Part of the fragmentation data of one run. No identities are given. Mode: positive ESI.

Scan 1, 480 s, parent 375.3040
157.097:39%; 193.099:26%; 195.115:33%; 197.133:17%;
207.114:16%; 208.127:14%; 209.132:48%; 210.134:16%;
211.148:26%; 223.148:47%; 233.134:14%; 234.137:18%;
235.146:73%; 236.150:22%; 249.162:75%; 250.169:73%;
251.181:56%; 375.302:100%

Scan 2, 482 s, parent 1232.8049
279.236:2%; 300.285:2%; 317.210:2%; 351.217:2%;
392.296:2%; 409.248:2%; 410.327:5%; 467.317:2%;
491.373:2%; 546.499:2%; 575.365:2%; 599.504:2%;
638.432:1%; 758.507:6%; 759.522:3%; 986.636:3%;
987.660:2%; 1232.794:100%

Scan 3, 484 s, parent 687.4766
207.101:8%; 263.124:11%; 317.206:10%; 319.226:18%;
335.213:10%; 375.250:15%; 391.249:9%; 445.249:9%;
447.266:17%; 547.360:8%; 559.361:100%; 560.362:20%;
561.367:8%; 597.370:14%; 599.391:23%; 600.395:9%;
685.463:8%; 687.477:16%

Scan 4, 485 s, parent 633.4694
195.098:17%; 207.099:24%; 221.115:15%; 317.209:23%;
318.209:23%; 319.221:56%; 320.227:21%; 321.239:44%;
335.218:38%; 337.230:32%; 503.331:100%; 504.329:27%;
542.356:30%; 545.375:58%; 546.380:19%; 615.457:42%;
631.446:20%; 633.463:45%

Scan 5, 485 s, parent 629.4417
207.100:20%; 233.114:23%; 247.130:94%; 263.124:17%;
305.138:16%; 317.207:100%; 318.211:18%; 319.218:18%;
333.199:14%; 335.217:55%; 336.221:15%; 389.231:16%;
500.345:18%; 501.318:34%; 503.332:33%; 541.348:91%;
542.350:41%; 612.426:18%

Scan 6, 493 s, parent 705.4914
139.037:21%; 211.058:32%; 223.130:38%; 295.150:18%;
311.147:23%; 335.219:22%; 351.177:22%; 391.244:22%;
445.255:24%; 463.265:100%; 464.268:25%; 475.266:22%;
487.265:80%; 488.270:20%; 575.355:42%; 599.392:20%;
617.402:81%; 618.405:31%

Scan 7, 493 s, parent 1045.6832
333.203:8%; 571.357:8%; 629.368:9%; 725.456:10%;
739.479:8%; 755.468:13%; 773.481:9%; 797.476:11%;
867.559:8%; 885.569:26%; 886.573:11%; 899.592:10%;
917.560:9%; 957.593:43%; 958.592:20%; 959.594:8%;
1043.657:12%; 1045.677:100%

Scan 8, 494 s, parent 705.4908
207.100:32%; 223.130:16%; 263.125:31%; 335.146:22%;
335.219:20%; 391.245:18%; 423.235:45%; 435.235:32%;
463.265:63%; 464.269:16%; 487.266:100%; 488.269:26%;
557.344:38%; 575.355:78%; 576.359:24%; 577.369:28%;
617.401:39%; 618.406:15%

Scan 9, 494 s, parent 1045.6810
333.205:20%; 536.612:27%; 537.310:17%; 589.365:17%;
603.352:15%; 643.388:12%; 715.460:14%; 755.466:21%;
769.476:12%; 773.454:12%; 797.495:12%; 883.569:13%;
885.582:25%; 886.575:14%; 957.593:34%; 958.586:17%;
1043.674:30%; 1045.685:100%

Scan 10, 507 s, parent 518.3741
249.068:7%; 305.130:28%; 306.134:4%; 361.192:100%;
362.196:23%; 417.254:32%; 418.257:9%; 473.316:11%

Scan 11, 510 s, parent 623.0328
289.945:5%; 303.229:9%; 331.958:10%; 351.960:6%;
352.948:5%; 393.973:23%; 413.978:13%; 415.978:12%;
455.988:17%; 457.979:5%; 475.996:19%; 476.340:5%;
477.991:37%; 540.007:94%; 541.008:13%; 558.019:32%;
620.706:16%; 623.031:100%

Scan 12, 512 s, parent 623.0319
125.993:4%; 287.947:4%; 289.945:6%; 331.953:10%;
351.958:9%; 393.970:22%; 413.977:14%; 415.971:16%;
455.989:19%; 457.981:6%; 475.993:18%; 477.988:39%;
478.988:5%; 540.007:96%; 541.009:13%; 558.017:30%;
620.705:10%; 623.032:100%

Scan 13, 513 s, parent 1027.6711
335.216:22%; 429.218:23%; 445.264:22%; 536.612:100%;
537.614:29%; 613.339:22%; 627.385:21%; 629.364:46%;
643.375:22%; 669.387:25%; 699.454:21%; 717.454:24%;
781.492:22%; 795.510:21%; 939.582:34%; 940.593:28%;
941.589:27%; 1027.680:84%

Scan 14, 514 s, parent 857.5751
181.049:24%; 195.100:31%; 309.132:25%; 335.216:41%;
393.348:41%; 411.361:67%; 505.277:23%; 527.333:25%;
545.337:38%; 587.354:23%; 617.368:61%; 641.365:35%;
656.465:30%; 729.454:35%; 751.468:31%; 769.488:100%;
770.490:28%; 857.575:24%

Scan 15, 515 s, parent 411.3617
100.115:7%; 109.102:6%; 145.100:6%; 157.099:7%;
159.114:6%; 350.355:5%; 352.393:46%; 353.396:14%;
394.440:100%; 395.441:24%

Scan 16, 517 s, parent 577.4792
95.085:30%; 109.101:36%; 133.105:19%; 135.117:19%;
147.119:24%; 149.134:42%; 151.082:18%; 163.113:31%;
163.156:22%; 177.133:18%; 201.164:27%; 209.113:22%;
265.253:21%; 270.318:33%; 274.252:19%; 277.219:27%;
293.225:24%; 577.481:100%

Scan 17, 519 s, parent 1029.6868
335.223:20%; 629.376:25%; 643.388:19%; 669.403:24%;
683.420:17%; 683.456:15%; 739.488:16%; 763.485:15%;
781.496:40%; 782.508:18%; 795.508:22%; 853.522:37%;
854.527:18%; 923.602:22%; 941.611:100%; 942.612:66%;
943.614:20%; 1029.698:95%

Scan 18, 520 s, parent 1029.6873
335.220:20%; 557.345:17%; 629.370:31%; 643.386:18%;
717.456:17%; 739.478:17%; 741.464:19%; 755.479:19%;
757.487:17%; 781.491:22%; 813.479:29%; 869.578:16%;
901.567:20%; 923.590:16%; 941.601:77%; 942.599:41%;
943.604:17%; 1029.687:100%

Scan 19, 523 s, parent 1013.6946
335.214:21%; 445.254:16%; 505.277:16%; 555.360:16%;
557.343:18%; 605.462:22%; 613.372:17%; 629.366:28%;
701.452:26%; 741.487:27%; 781.495:21%; 853.584:23%;
854.580:18%; 885.561:19%; 907.597:16%; 925.604:52%;
926.608:42%; 1013.693:100%

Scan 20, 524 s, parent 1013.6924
477.369:44%; 559.447:100%; 560.445:53%; 605.454:94%;
606.453:36%; 629.357:30%; 685.461:30%; 701.466:28%;
739.466:35%; 741.477:51%; 797.484:29%; 867.584:30%;
885.566:38%; 923.573:33%; 925.583:74%; 926.589:41%;
1011.664:39%; 1013.682:82%

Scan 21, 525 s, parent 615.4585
187.148:5%; 195.099:6%; 207.098:100%; 208.105:13%;
247.128:5%; 279.225:5%; 303.226:4%; 317.214:6%;
319.219:8%; 333.196:6%; 335.217:12%; 337.235:12%;
613.438:7%; 613.491:5%; 615.466:8%

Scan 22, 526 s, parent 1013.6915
317.212:27%; 335.217:24%; 557.339:26%; 629.370:25%;
701.475:25%; 725.463:40%; 739.472:26%; 740.469:26%;
741.470:28%; 835.496:25%; 869.576:24%; 885.567:40%;
923.586:63%; 924.593:37%; 925.596:55%; 926.599:27%;
1011.683:65%; 1013.694:100%

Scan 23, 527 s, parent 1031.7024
333.203:18%; 335.225:22%; 405.225:16%; 449.250:15%;
475.273:15%; 517.282:16%; 617.379:16%; 629.368:22%;
643.387:16%; 717.468:15%; 757.486:17%; 769.493:19%;
783.505:15%; 813.495:23%; 943.620:73%; 944.619:35%;
1029.704:21%; 1031.710:100%

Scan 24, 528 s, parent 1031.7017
335.220:18%; 505.273:15%; 587.355:20%; 617.365:17%;
629.365:27%; 643.392:17%; 683.442:14%; 699.444:19%;
755.500:13%; 783.496:27%; 784.500:13%; 813.485:16%;
871.598:17%; 943.615:99%; 944.617:54%; 945.616:18%;
1029.678:14%; 1031.701:100%

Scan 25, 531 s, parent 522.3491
139.111:22%; 157.100:28%; 161.099:62%; 175.113:57%;
189.093:21%; 217.121:29%; 239.245:32%; 253.037:42%;
267.278:46%; 268.269:25%; 268.300:43%; 271.326:28%;
282.312:25%; 284.329:22%; 296.331:100%; 365.165:39%;
519.459:21%; 520.582:77%

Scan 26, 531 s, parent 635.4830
195.139:10%; 197.081:14%; 213.075:77%; 323.253:11%;
395.281:78%; 396.285:28%; 409.292:45%; 424.319:10%;
451.340:20%; 465.359:13%; 495.372:11%; 505.390:12%;
506.412:16%; 507.368:21%; 547.399:100%; 548.396:16%;
617.479:25%; 633.441:10%

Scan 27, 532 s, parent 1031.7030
335.218:33%; 429.223:31%; 589.333:29%; 603.355:24%;
613.333:50%; 617.363:24%; 629.363:40%; 741.451:59%;
743.466:42%; 769.486:31%; 773.443:43%; 781.487:24%;
869.594:26%; 901.572:26%; 903.582:53%; 904.581:35%;
1029.671:42%; 1031.693:100%

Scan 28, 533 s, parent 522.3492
113.064:31%; 123.083:30%; 139.117:32%; 161.097:50%;
167.064:45%; 239.237:57%; 267.263:68%; 268.303:39%;
269.304:37%; 270.321:90%; 284.343:42%; 296.333:100%;
298.355:33%; 350.304:32%; 365.169:31%; 506.569:50%;
520.496:40%; 520.574:61%

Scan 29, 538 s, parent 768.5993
144.102:9%; 184.073:21%; 236.149:51%; 456.366:17%;
474.379:100%; 475.381:26%; 494.348:10%; 496.365:9%;
512.361:24%; 528.389:7%; 639.500:10%; 680.512:16%;
732.578:7%; 733.586:7%; 734.590:61%; 735.595:26%;
750.588:60%; 751.594:34%

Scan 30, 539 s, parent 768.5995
144.105:7%; 184.073:24%; 236.151:52%; 456.373:17%;
474.378:100%; 475.380:30%; 494.349:11%; 512.352:23%;
513.365:7%; 528.390:9%; 639.499:17%; 680.514:13%;
734.593:50%; 735.594:32%; 750.585:57%; 751.591:30%;
752.605:10%; 768.601:7%

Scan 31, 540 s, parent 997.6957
335.221:56%; 445.256:30%; 557.348:34%; 571.354:27%;
615.402:27%; 685.453:31%; 757.484:40%; 781.486:57%;
782.493:31%; 797.522:28%; 869.579:54%; 870.583:31%;
907.598:66%; 908.606:39%; 909.605:71%; 910.605:28%;
995.682:56%; 997.691:100%

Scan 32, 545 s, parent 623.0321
289.943:6%; 331.952:10%; 351.960:6%; 353.958:5%;
393.971:17%; 413.976:12%; 415.972:13%; 455.989:16%;
457.982:5%; 475.993:19%; 477.989:36%; 478.981:5%;
540.006:86%; 541.010:12%; 558.016:29%; 559.017:4%;
620.707:9%; 623.032:100%

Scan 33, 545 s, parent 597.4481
317.207:96%; 318.210:19%; 319.218:5%; 321.242:17%;
356.383:10%; 429.326:7%; 497.358:9%; 593.672:20%;
594.618:6%; 594.680:46%; 595.496:5%; 595.620:4%;
595.688:9%; 597.444:100%

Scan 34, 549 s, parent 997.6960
317.207:26%; 335.218:48%; 433.255:33%; 573.383:24%;
627.387:26%; 645.398:23%; 727.471:26%; 739.480:33%;
757.497:25%; 779.509:23%; 781.491:66%; 797.521:25%;
821.517:38%; 822.523:23%; 891.597:26%; 909.608:100%;
910.613:49%; 997.698:72%

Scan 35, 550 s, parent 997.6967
335.219:29%; 557.345:31%; 629.365:59%; 669.398:62%;
670.398:23%; 685.465:29%; 739.472:30%; 740.480:24%;
757.485:35%; 763.475:38%; 781.489:100%; 782.492:41%;
821.521:32%; 851.569:32%; 869.578:41%; 909.607:71%;
910.614:48%; 997.694:52%

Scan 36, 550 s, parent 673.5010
209.117:10%; 223.131:9%; 247.128:11%; 263.166:9%;
277.216:15%; 322.173:10%; 335.221:11%; 391.246:16%;
433.290:33%; 489.359:12%; 533.383:12%; 544.410:22%;
545.414:13%; 575.513:10%; 585.409:100%; 586.417:38%;
655.495:12%; 673.494:24%

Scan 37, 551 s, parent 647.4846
207.100:9%; 211.059:5%; 223.130:6%; 247.131:5%;
263.124:12%; 313.277:7%; 335.255:6%; 407.277:7%;
408.282:6%; 463.337:9%; 518.394:7%; 519.363:100%;
520.367:28%; 521.368:6%; 559.395:22%; 630.482:7%;
645.481:6%; 647.482:9%

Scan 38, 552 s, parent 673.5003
184.077:19%; 209.113:10%; 239.237:10%; 263.162:14%;
265.251:9%; 336.217:9%; 339.284:10%; 391.245:14%;
433.299:10%; 543.378:13%; 544.407:11%; 545.378:100%;
546.387:9%; 575.507:14%; 576.510:10%; 577.519:13%;
585.412:23%; 673.499:14%

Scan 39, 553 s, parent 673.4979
184.075:6%; 207.100:19%; 263.125:19%; 277.210:4%;
335.144:5%; 339.290:6%; 391.241:5%; 545.380:100%;
546.385:35%; 547.382:7%; 575.502:8%; 671.386:15%

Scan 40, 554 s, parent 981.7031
335.218:24%; 669.471:20%; 723.487:15%; 724.486:18%;
741.493:43%; 742.493:26%; 753.492:22%; 764.511:16%;
780.586:17%; 781.530:21%; 782.532:20%; 805.522:29%;
806.533:26%; 875.605:31%; 893.616:100%; 894.616:42%;
963.692:17%; 981.708:47%

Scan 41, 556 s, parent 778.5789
121.103:2%; 184.074:10%; 278.220:1%; 433.305:9%;
434.305:3%; 435.324:6%; 453.332:2%; 492.311:1%;
496.321:1%; 598.507:2%; 617.415:2%; 689.428:2%;
690.437:2%; 706.628:3%; 774.634:2%; 775.589:2%;
776.590:2%; 778.581:100%

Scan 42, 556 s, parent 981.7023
335.216:36%; 701.455:27%; 741.491:58%; 753.504:30%;
765.495:62%; 766.497:38%; 781.505:31%; 835.577:39%;
836.563:31%; 853.580:64%; 854.582:47%; 875.598:27%;
891.596:27%; 892.598:33%; 893.615:100%; 894.613:54%;
963.693:27%; 981.703:67%

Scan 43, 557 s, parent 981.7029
317.206:25%; 335.218:30%; 557.357:27%; 701.464:26%;
723.482:34%; 741.496:75%; 742.488:41%; 765.487:48%;
766.483:25%; 835.571:53%; 836.576:25%; 853.582:100%;
854.589:63%; 891.590:56%; 892.602:25%; 893.613:77%;
894.618:54%; 981.696:70%

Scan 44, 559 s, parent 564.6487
109.108:1%; 256.300:1%; 280.280:1%; 282.286:5%;
283.280:1%; 284.336:1%; 285.337:1%; 300.287:1%;
310.315:3%; 311.332:1%; 312.369:2%; 356.396:1%;
548.574:1%; 550.607:1%; 561.358:1%; 562.586:1%;
562.630:3%; 564.646:100%

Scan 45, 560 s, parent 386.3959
282.319:88%; 283.322:17%; 284.335:100%; 285.337:19%;
300.330:86%; 301.333:20%; 302.331:5%; 338.384:6%;
368.393:22%; 369.395:7%

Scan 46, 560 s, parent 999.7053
181.048:33%; 335.217:41%; 353.156:21%; 433.258:23%;
447.264:21%; 505.275:23%; 517.360:25%; 627.391:32%;
645.401:25%; 711.486:22%; 739.481:22%; 823.538:45%;
824.554:25%; 893.614:27%; 911.628:100%; 912.627:70%;
913.632:25%; 999.712:83%

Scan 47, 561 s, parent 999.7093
335.218:23%; 629.363:48%; 630.365:23%; 669.401:54%;
685.463:25%; 757.482:40%; 763.479:30%; 781.489:69%;
782.488:40%; 823.541:50%; 824.534:22%; 851.571:24%;
893.615:35%; 894.617:21%; 911.622:100%; 912.626:63%;
913.630:21%; 999.712:63%

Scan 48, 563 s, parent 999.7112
445.255:38%; 517.274:31%; 557.350:33%; 587.359:35%;
599.365:31%; 605.363:36%; 629.373:47%; 669.408:39%;
717.455:39%; 739.471:45%; 740.492:47%; 757.486:55%;
783.502:56%; 853.578:32%; 871.580:36%; 911.619:100%;
912.619:58%; 999.702:82%

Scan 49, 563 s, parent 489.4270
127.109:3%; 152.118:3%; 175.147:3%; 191.113:4%;
226.096:4%; 228.265:3%; 259.118:5%; 296.286:4%;
401.300:3%; 487.344:6%; 487.410:56%; 489.422:100%

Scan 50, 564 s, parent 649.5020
139.037:27%; 198.051:39%; 211.059:69%; 212.061:25%;
223.129:64%; 224.134:16%; 253.103:25%; 340.385:15%;
407.273:74%; 449.319:16%; 519.359:100%; 520.359:29%;
535.293:21%; 591.354:19%; 631.486:20%; 632.490:19%;
647.418:38%; 649.496:22%

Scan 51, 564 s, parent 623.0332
289.942:8%; 291.941:8%; 300.327:11%; 331.954:12%;
351.959:13%; 353.955:10%; 393.971:24%; 413.978:19%;
415.973:13%; 455.988:19%; 457.982:8%; 475.992:29%;
477.992:35%; 540.006:98%; 541.016:18%; 558.018:30%;
620.709:50%; 623.034:100%

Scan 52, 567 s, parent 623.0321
287.950:8%; 289.946:9%; 300.331:12%; 331.952:9%;
351.960:7%; 353.959:7%; 393.975:20%; 413.979:12%;
415.977:18%; 455.988:25%; 457.981:8%; 475.999:23%;
477.992:40%; 540.012:100%; 541.012:11%; 558.023:30%;
620.709:57%; 623.039:79%

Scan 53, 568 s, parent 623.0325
289.942:6%; 290.934:5%; 300.327:10%; 331.954:14%;
351.961:10%; 353.955:7%; 393.971:17%; 413.977:11%;
415.974:14%; 455.986:15%; 457.985:8%; 475.994:18%;
477.990:34%; 540.007:100%; 541.017:11%; 558.017:22%;
620.710:51%; 623.034:94%

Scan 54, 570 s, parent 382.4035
130.128:2%; 175.157:3%; 187.106:2%; 229.121:2%;
282.314:40%; 283.129:2%; 296.333:4%; 312.285:3%;
312.331:8%; 338.391:4%; 339.387:2%; 340.354:25%;
340.391:19%; 341.357:3%; 341.388:6%; 367.376:2%;
380.422:31%; 382.402:100%

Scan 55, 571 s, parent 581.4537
97.063:8%; 262.254:7%; 268.297:11%; 282.278:13%;
282.323:10%; 296.328:11%; 300.330:18%; 301.213:37%;
302.217:11%; 310.303:8%; 324.368:11%; 325.361:7%;
328.349:9%; 356.384:8%; 563.617:9%; 578.509:9%;
578.619:100%; 579.634:67%

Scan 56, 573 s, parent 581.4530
239.238:7%; 264.273:10%; 267.273:15%; 279.227:8%;
282.276:16%; 296.332:17%; 300.288:20%; 300.325:36%;
301.210:37%; 301.341:11%; 303.227:20%; 324.359:10%;
352.387:13%; 562.634:10%; 578.622:100%; 579.482:9%;
579.623:75%; 579.656:45%

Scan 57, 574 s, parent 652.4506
383.137:9%; 439.205:31%; 440.207:9%; 495.261:100%;
496.270:25%; 497.265:5%; 551.327:61%; 552.318:21%;
607.388:19%; 608.390:11%; 648.745:11%; 649.734:19%;
650.676:8%; 650.751:10%

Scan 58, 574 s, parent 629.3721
112.072:3%; 195.141:4%; 221.120:3%; 223.060:3%;
225.041:4%; 232.120:3%; 243.187:4%; 247.128:3%;
273.215:3%; 303.236:3%; 313.276:4%; 314.282:3%;
319.223:5%; 326.379:3%; 403.369:3%; 492.437:4%;
627.374:3%; 629.372:100%

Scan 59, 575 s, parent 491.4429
95.087:4%; 107.086:5%; 111.087:3%; 124.118:3%;
142.085:3%; 163.043:4%; 235.096:3%; 243.276:3%;
296.280:3%; 300.260:3%; 305.165:3%; 340.383:3%;
354.804:4%; 358.340:3%; 381.798:3%; 489.372:7%;
489.424:37%; 491.440:100%

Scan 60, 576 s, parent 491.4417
163.038:4%; 164.041:3%; 183.210:3%; 191.099:3%;
219.175:3%; 309.119:3%; 334.311:3%; 336.798:3%;
379.793:2%; 406.403:3%; 426.794:3%; 489.293:3%;
489.351:3%; 489.428:18%; 491.439:100%

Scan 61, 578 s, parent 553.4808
267.271:4%; 268.274:2%; 272.294:2%; 273.297:1%;
275.300:1%; 284.324:1%; 296.334:9%; 297.330:2%;
300.322:4%; 301.327:1%; 314.312:1%; 338.374:3%;
356.391:8%; 357.380:2%; 385.292:1%; 550.590:12%;
551.602:11%; 553.478:100%

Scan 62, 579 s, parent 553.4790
215.134:12%; 223.056:12%; 255.178:14%; 267.249:15%;
268.258:16%; 272.280:40%; 295.164:14%; 296.314:40%;
297.318:23%; 300.317:27%; 339.370:13%; 356.380:67%;
357.385:14%; 385.287:21%; 534.567:24%; 550.592:100%;
551.416:17%; 551.587:82%

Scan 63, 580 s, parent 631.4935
362.188:5%; 418.249:23%; 474.312:100%; 475.317:31%;
476.315:5%; 530.375:61%; 531.379:17%; 532.381:4%;
586.437:35%; 587.442:13%

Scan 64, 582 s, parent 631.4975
418.243:16%; 474.249:5%; 474.308:100%; 475.312:18%;
476.314:7%; 530.370:60%; 531.375:28%; 586.440:22%;
587.426:11%

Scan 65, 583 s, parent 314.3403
100.117:6%; 124.088:4%; 142.161:5%; 157.179:4%;
170.191:6%; 198.222:5%; 226.253:27%; 240.266:5%;
244.263:21%; 254.289:10%; 268.293:10%; 269.303:5%;
282.314:100%; 283.318:18%; 312.351:5%; 314.339:20%

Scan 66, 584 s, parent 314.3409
226.254:16%; 244.260:5%; 254.280:5%; 268.297:7%;
282.314:100%; 283.318:13%; 314.340:13%

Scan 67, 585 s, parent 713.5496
433.305:100%; 434.309:28%; 435.316:5%; 713.549:33%

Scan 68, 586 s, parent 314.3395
142.158:5%; 170.189:5%; 184.206:6%; 226.250:11%;
244.262:10%; 254.282:5%; 268.296:5%; 282.314:100%;
283.316:23%; 314.336:12%

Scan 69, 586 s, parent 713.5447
433.305:100%; 434.309:35%; 713.546:39%

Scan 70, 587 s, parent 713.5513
433.305:100%; 434.309:30%; 713.546:43%

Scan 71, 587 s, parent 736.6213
144.094:10%; 157.105:11%; 236.141:59%; 269.171:15%;
377.305:47%; 378.284:12%; 393.301:22%; 394.299:12%;
456.341:15%; 474.348:100%; 475.321:15%; 475.373:30%;
480.307:12%; 480.344:17%; 498.358:39%; 499.350:20%;
734.498:14%; 734.577:14%

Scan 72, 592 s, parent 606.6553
175.113:4%; 177.090:7%; 195.103:5%; 237.113:3%;
296.325:7%; 298.300:3%; 323.331:3%; 324.336:3%;
352.388:7%; 353.400:3%; 356.385:3%; 479.266:10%;
588.637:3%; 590.646:5%; 590.682:4%; 604.634:6%;
604.683:4%; 606.653:100%

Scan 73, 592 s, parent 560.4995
136.078:1%; 136.118:2%; 149.059:2%; 149.149:1%;
219.177:7%; 284.344:2%; 308.303:2%; 311.269:1%;
312.360:2%; 333.191:2%; 333.264:2%; 354.974:1%;
369.358:2%; 391.337:2%; 540.522:2%; 544.550:2%;
557.449:4%; 560.497:100%

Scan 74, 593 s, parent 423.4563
111.104:21%; 111.115:20%; 156.149:21%; 170.186:22%;
172.174:31%; 199.150:20%; 200.197:31%; 200.237:36%;
267.267:35%; 282.286:20%; 284.326:30%; 298.346:20%;
300.328:20%; 336.356:33%; 339.329:20%; 352.356:100%;
378.413:20%; 392.390:26%

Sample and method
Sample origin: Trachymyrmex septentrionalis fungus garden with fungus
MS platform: maXis
This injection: material: fungus garden; strain: JKS1884; extract: dichloromethane-methanol 2:1; method: C18 reverse phase, ESI positive, maXis Q-TOF
Project: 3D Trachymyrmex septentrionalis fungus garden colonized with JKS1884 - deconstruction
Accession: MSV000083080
